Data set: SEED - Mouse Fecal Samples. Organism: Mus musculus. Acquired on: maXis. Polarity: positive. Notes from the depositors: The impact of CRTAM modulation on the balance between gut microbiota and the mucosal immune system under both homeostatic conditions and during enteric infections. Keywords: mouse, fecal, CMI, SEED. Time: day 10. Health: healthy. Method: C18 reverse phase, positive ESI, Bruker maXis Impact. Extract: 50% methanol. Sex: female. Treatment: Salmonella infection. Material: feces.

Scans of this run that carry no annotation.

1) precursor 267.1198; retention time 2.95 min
[267.1185, 100.0] [239.0961, 15.6] [257.1074, 12.4] [107.0480, 9.2] [120.0807, 7.8] [110.0712, 7.7] [134.0596, 7.4] [222.0899, 6.7] [221.0850, 6.5] [265.0923, 6.5]

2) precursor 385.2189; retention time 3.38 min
[385.2192, 100.0] [194.0503, 20.3] [120.0824, 13.3] [182.0501, 12.8] [383.2103, 10.0] [180.1013, 8.8] [146.0624, 8.4] [253.1232, 8.3] [119.0852, 8.1] [133.0639, 8.0]

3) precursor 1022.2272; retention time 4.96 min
[373.2741, 100.0] [355.2633, 65.3] [391.2845, 63.9] [374.2769, 24.9] [356.2665, 17.1] [392.2896, 16.0] [337.2515, 11.1] [817.5792, 4.6] [375.2802, 4.2] [159.1169, 3.6]

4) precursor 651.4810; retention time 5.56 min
[337.2351, 100.0] [335.2192, 39.8] [338.2376, 22.4] [336.2221, 13.3] [339.2489, 8.5] [581.2515, 4.9] [333.2071, 4.4] [611.2501, 3.2]

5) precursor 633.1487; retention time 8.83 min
[633.1510, 100.0] [329.2433, 8.6] [357.0691, 4.8] [355.0645, 3.3] [631.4793, 2.8] [311.2939, 2.7] [251.1251, 2.7] [330.2456, 2.3] [283.2649, 2.1] [223.0694, 2.0]

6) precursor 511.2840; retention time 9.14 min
[142.9388, 100.0] [256.2632, 22.6] [283.2622, 21.2] [184.8882, 6.8] [228.2384, 4.1]

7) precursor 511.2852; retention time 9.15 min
[142.9386, 100.0] [283.2643, 14.0] [184.8888, 12.9] [256.2614, 10.9] [128.9524, 4.2] [144.9330, 4.1] [143.9421, 3.9]

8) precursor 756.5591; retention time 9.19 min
[756.5612, 100.0] [226.9498, 3.2] [184.0714, 1.4] [184.8867, 1.3] [284.8162, 1.2] [502.3295, 1.1] [158.9659, 1.0]

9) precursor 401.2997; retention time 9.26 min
[401.3009, 100.0] [184.8874, 17.3] [399.2086, 12.4] [311.2971, 11.8]

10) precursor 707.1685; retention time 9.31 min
[707.1697, 100.0] [252.8765, 5.6] [184.8862, 4.3] [226.9519, 4.2] [401.2987, 3.8] [346.7910, 3.7] [705.4979, 3.5]

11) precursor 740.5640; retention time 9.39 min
[740.5656, 100.0] [738.5527, 10.4] [216.9217, 9.6] [578.5071, 8.7] [737.4916, 8.1] [184.8884, 6.8] [200.9539, 4.6] [184.0734, 3.8] [736.8150, 3.8] [226.9530, 3.8]

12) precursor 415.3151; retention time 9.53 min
[415.3154, 100.0] [184.8914, 13.2] [413.2870, 5.2] [158.9620, 4.5]

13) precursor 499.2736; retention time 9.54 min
[499.2769, 100.0] [184.8878, 19.0] [226.9519, 15.7] [497.3804, 11.5] [90.9764, 11.4] [158.9653, 9.9] [182.8961, 8.1] [252.8768, 6.4] [497.2833, 5.5] [237.1060, 5.2]

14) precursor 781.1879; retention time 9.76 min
[781.1866, 100.0] [226.9497, 22.0] [216.9224, 20.5] [346.7858, 8.0] [520.4991, 8.0] [352.9068, 7.5] [184.8882, 7.1] [521.5134, 6.9] [760.8344, 6.0] [218.9238, 5.5]

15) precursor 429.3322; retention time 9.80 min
[429.3320, 100.0] [158.9639, 14.0] [90.9764, 11.8] [184.8899, 8.3] [226.9529, 5.9] [427.3114, 3.7] [311.2945, 2.3] [80.9490, 2.2] [165.0884, 1.8]

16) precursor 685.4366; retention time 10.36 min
[685.4395, 100.0] [226.9512, 30.3] [216.9240, 23.8] [682.4617, 19.9] [682.7939, 17.4] [682.1287, 15.5] [218.9215, 7.5] [158.9608, 6.2] [352.8968, 4.9] [90.9766, 4.8]

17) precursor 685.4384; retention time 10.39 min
[685.4370, 100.0] [682.4628, 35.1] [226.9512, 26.2] [216.9225, 23.6] [682.7982, 21.7] [682.1259, 20.0] [158.9646, 9.0] [200.9512, 7.5] [683.1305, 7.2] [218.9209, 5.8]

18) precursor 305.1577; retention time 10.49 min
[305.1574, 100.0] [91.0548, 10.5] [249.1089, 7.7]

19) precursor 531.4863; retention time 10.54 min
[531.4861, 100.0] [158.9631, 11.7] [226.9519, 7.6] [200.9512, 7.1] [90.9749, 5.7] [191.0270, 2.7] [529.3973, 2.1] [161.0151, 1.7] [80.9511, 1.4] [529.4602, 1.4]

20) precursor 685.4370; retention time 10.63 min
[685.4355, 100.0] [216.9208, 22.9] [226.9516, 16.9] [218.9187, 7.9] [158.9645, 7.2] [683.5436, 6.0] [90.9781, 4.8] [352.9032, 4.6] [342.8665, 4.3] [683.6164, 3.6]

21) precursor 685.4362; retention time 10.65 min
[685.4335, 100.0] [216.9232, 28.2] [226.9513, 25.9] [158.9660, 8.0] [218.9200, 6.8] [683.4241, 4.3] [132.9855, 3.8] [200.9517, 3.8] [243.9429, 3.2] [683.6383, 3.2]

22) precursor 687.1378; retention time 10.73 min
[685.4352, 100.0] [687.1306, 55.9] [226.9518, 19.2] [216.9216, 13.2] [158.9642, 8.4] [685.3584, 6.1] [218.9182, 4.5] [685.5863, 3.5] [627.5515, 3.4] [200.9540, 3.3]

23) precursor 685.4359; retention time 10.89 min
[685.4356, 100.0]

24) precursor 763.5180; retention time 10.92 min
[101.0708, 100.0] [226.9508, 22.8] [216.9221, 11.0] [158.9639, 7.9] [218.9197, 5.1] [420.8838, 4.9] [352.9004, 3.7]

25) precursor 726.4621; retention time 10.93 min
[685.4363, 100.0] [686.4390, 48.6] [687.4429, 11.2]

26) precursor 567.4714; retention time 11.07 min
[226.9518, 100.0] [564.6083, 73.8] [158.9639, 53.3] [567.4718, 50.2] [565.6114, 36.5] [90.9770, 29.3] [284.2947, 13.3] [267.2710, 10.4] [312.3269, 9.4] [311.2965, 9.3]

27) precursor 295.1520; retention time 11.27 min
[90.9770, 100.0] [158.9664, 23.8] [179.0705, 16.2] [237.1104, 13.6] [235.0940, 7.8] [226.9480, 7.6] [123.0410, 7.4] [293.1383, 6.7]

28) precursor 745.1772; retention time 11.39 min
[745.1804, 100.0] [200.9529, 28.0] [216.9217, 16.4] [336.9264, 11.4] [226.9501, 10.0] [158.9650, 8.9] [540.8979, 5.6] [676.5819, 5.5] [268.9631, 5.2] [270.9808, 5.2]

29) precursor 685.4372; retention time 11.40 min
[685.4369, 100.0] [216.9229, 6.3] [226.9514, 5.3] [158.9633, 4.1] [683.4252, 1.7] [218.9207, 1.6] [683.6381, 1.6] [559.5195, 1.6] [90.9769, 1.3] [342.8732, 1.2]

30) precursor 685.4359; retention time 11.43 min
[685.4354, 100.0] [216.9243, 5.1] [226.9529, 5.1] [683.6298, 1.9] [218.9198, 1.6] [342.8672, 1.5] [683.4299, 1.4] [343.2234, 1.0] [158.9589, 1.0] [181.0810, 0.9]

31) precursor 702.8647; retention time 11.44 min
[226.9519, 100.0] [158.9652, 29.9] [362.9280, 16.2] [90.9768, 10.6] [294.9411, 7.5] [430.9093, 5.9] [227.9557, 4.6] [700.6306, 3.7] [200.9467, 3.1] [123.0411, 3.0]

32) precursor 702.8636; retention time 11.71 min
[226.9510, 100.0] [158.9641, 25.1] [362.9241, 15.4] [294.9386, 9.5] [430.9199, 6.8] [227.9539, 4.5] [700.6221, 3.5] [200.9522, 3.4]

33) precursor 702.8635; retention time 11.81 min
[226.9516, 100.0] [158.9630, 31.8] [362.9267, 15.5] [90.9769, 7.6] [227.9525, 5.4] [216.9237, 4.5] [430.9119, 4.3]

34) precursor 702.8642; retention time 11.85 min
[226.9513, 100.0] [158.9648, 21.0] [362.9234, 10.4] [90.9771, 7.2] [294.9397, 6.9] [430.9097, 4.9]

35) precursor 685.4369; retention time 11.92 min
[685.4372, 100.0] [226.9518, 8.7] [216.9216, 7.1] [683.4254, 1.9] [683.6339, 1.7] [90.9767, 1.6] [158.9638, 1.5] [243.9422, 1.4] [237.1059, 1.3] [193.0857, 1.1]

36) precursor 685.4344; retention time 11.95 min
[685.4357, 100.0] [226.9495, 5.7] [158.9626, 5.5] [90.9762, 5.1] [683.4409, 3.1] [216.9199, 2.9] [218.9211, 2.6] [682.6313, 1.4] [683.6343, 1.4] [209.0756, 1.4]
